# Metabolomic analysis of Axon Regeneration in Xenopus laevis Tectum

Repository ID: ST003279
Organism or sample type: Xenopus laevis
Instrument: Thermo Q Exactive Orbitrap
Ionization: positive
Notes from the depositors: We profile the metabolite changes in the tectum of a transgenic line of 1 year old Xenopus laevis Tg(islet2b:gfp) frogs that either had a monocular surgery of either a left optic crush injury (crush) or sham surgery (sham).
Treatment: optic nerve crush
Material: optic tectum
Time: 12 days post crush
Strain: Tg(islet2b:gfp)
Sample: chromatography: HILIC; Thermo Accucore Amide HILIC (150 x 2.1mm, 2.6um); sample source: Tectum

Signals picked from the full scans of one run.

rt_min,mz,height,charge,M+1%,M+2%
2.70,177.088,1.7e5,-,-,-
2.70,208.117,1.7e5,-,-,-
2.70,631.299,1.7e5,-,-,-
2.70,372.258,1.7e5,-,-,-
2.70,312.289,1.7e5,-,-,-
2.70,698.442,1.6e5,-,-,-
2.70,268.211,1.6e5,-,-,-
2.70,214.252,1.6e5,-,-,-
2.70,402.372,1.6e5,-,-,-
2.70,493.312,1.6e5,-,-,-
2.70,239.148,1.5e5,-,-,-
2.70,220.205,1.4e5,-,-,-
2.70,222.169,1.4e5,-,-,-
2.70,296.242,1.4e5,-,-,-
2.70,371.091,1.4e5,-,-,-
2.70,288.289,1.4e5,-,-,-
2.70,340.320,1.3e5,-,-,-
2.70,127.123,1.3e5,-,-,-
2.70,121.016,1.3e5,-,-,-
2.70,430.264,1.3e5,-,-,-
2.70,87.164,1.2e5,-,-,-
2.80,195.149,1.9e5,-,-,-
2.84,88.112,1.9e6,-,-,-
2.84,272.258,1.9e6,1,16,-
2.84,217.104,1.9e6,1,6,-
2.84,205.079,1.8e6,-,-,-
2.84,79.990,1.8e6,-,-,-
2.84,318.278,1.7e6,1,22,-
2.84,349.182,1.7e6,1,15,-
2.84,228.268,1.6e6,1,15,-
2.84,352.181,1.6e6,1,25,-
2.84,409.182,1.6e6,1,16,-
2.84,365.156,1.5e6,1,13,-
2.84,141.138,1.5e6,-,-,-
2.84,445.287,1.5e6,2,37,-
2.84,324.150,1.4e6,1,24,-
2.84,390.335,1.4e6,1,32,-
2.84,453.208,1.4e6,1,18,-
2.84,393.208,1.4e6,1,18,-
2.84,263.088,1.3e6,1,19,-
